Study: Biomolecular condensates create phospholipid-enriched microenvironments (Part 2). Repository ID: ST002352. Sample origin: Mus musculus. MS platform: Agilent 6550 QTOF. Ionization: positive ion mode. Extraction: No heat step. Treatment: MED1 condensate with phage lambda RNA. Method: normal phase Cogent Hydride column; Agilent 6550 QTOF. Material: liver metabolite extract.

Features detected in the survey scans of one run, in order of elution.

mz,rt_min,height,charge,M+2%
313.3,9.53,2.0e4,-,-
415.2,9.53,1.8e4,-,-
654.3,9.53,1.7e4,-,-
255.2,9.55,2.5e4,-,-
364.1,9.55,2.5e4,-,-
262.1,9.55,2.3e4,-,-
285.2,9.55,2.1e4,-,-
299.3,9.55,1.8e4,-,-
251.0,9.56,3.0e4,-,-
333.1,9.56,2.6e4,-,-
177.1,9.56,2.3e4,-,-
121.1,9.58,2.6e4,-,-
61.0,9.58,2.5e4,-,-
227.2,9.58,2.3e4,-,-
274.1,9.58,1.8e4,-,-
279.1,9.60,3.2e4,-,-
183.1,9.60,2.7e4,-,-
316.1,9.60,2.5e4,-,-
222.1,9.60,2.2e4,-,-
342.0,9.60,1.9e4,-,-
146.1,9.70,3.1e4,-,-
656.1,9.86,2.5e4,-,-
318.3,9.93,2.4e4,-,-
59.1,9.94,3.1e4,-,-
641.1,9.94,2.7e4,-,-
235.1,9.96,3.0e4,-,-
89.1,9.96,2.9e4,-,-
176.1,9.98,2.6e4,-,-
131.1,9.99,2.0e4,-,-
340.1,10.13,2.7e4,-,-
131.1,10.16,3.0e4,-,-
176.1,10.16,2.3e4,-,-
689.1,10.18,2.8e4,-,-
332.2,10.18,1.9e4,-,-
262.2,10.21,3.1e4,-,-
59.1,10.21,2.8e4,-,-
224.1,10.21,2.2e4,-,-
306.1,10.22,3.2e4,-,-
133.1,10.24,2.6e4,-,-
372.1,10.26,2.5e4,-,-
583.1,10.29,3.0e4,-,-
173.1,10.32,3.1e4,-,-
173.1,10.59,3.0e4,-,-
497.3,10.59,2.7e4,-,-
131.1,10.61,3.2e4,-,-
60.0,10.61,2.6e4,-,-
249.1,10.62,2.8e4,-,-
242.3,10.94,3.2e4,-,-
125.1,11.20,2.9e4,-,-
268.2,11.22,2.8e4,-,-
426.0,11.28,3.0e4,-,-
269.2,11.35,2.6e4,-,-
200.1,11.35,2.3e4,-,-
173.1,11.37,2.8e4,-,-
265.0,11.43,2.5e4,-,-
60.0,11.45,2.4e4,-,-
196.1,11.53,3.0e4,-,-
224.1,11.53,2.7e4,-,-
254.2,11.53,2.4e4,-,-
224.2,11.55,1.9e4,-,-
232.1,11.56,3.1e4,-,-
202.1,11.56,2.6e4,-,-
210.2,11.60,2.7e4,-,-
260.2,11.60,2.7e4,-,-
192.2,11.61,2.3e4,-,-
508.2,11.63,3.3e4,-,-
486.1,11.68,2.6e4,-,-
198.2,11.73,2.7e4,-,-
739.2,11.75,2.4e4,-,-
681.2,11.75,2.1e4,-,-
433.2,11.76,1.8e4,-,-
274.2,11.83,1.8e4,-,-
150.1,11.85,2.0e4,-,-
905.1,11.85,1.5e4,-,-
168.1,11.90,2.6e4,-,-
473.3,11.90,2.3e4,-,-
309.0,11.91,2.7e4,-,-
317.1,11.91,2.0e4,-,-
921.2,11.93,3.2e4,-,-
915.2,11.95,2.6e4,-,-
609.1,12.01,1.3e4,-,-
901.2,12.39,2.4e4,-,-
695.4,12.41,2.5e4,-,-
176.1,12.49,3.1e4,-,-
170.1,12.52,1.8e4,-,-
159.1,12.56,3.1e4,-,-
785.2,12.56,1.8e4,-,-
744.1,12.61,1.5e4,-,-
329.1,12.69,1.6e4,-,-
915.2,12.72,1.8e4,-,-
222.1,12.79,1.7e4,-,-
901.2,13.12,2.6e4,-,-
332.2,13.35,2.8e4,-,-
372.1,13.37,1.8e4,-,-
233.1,13.47,2.2e4,-,-
321.1,13.52,2.0e4,-,-
329.1,13.60,2.3e4,-,-
276.1,13.63,2.7e4,-,-
426.1,13.95,2.0e4,-,-
372.1,14.68,2.5e4,-,-
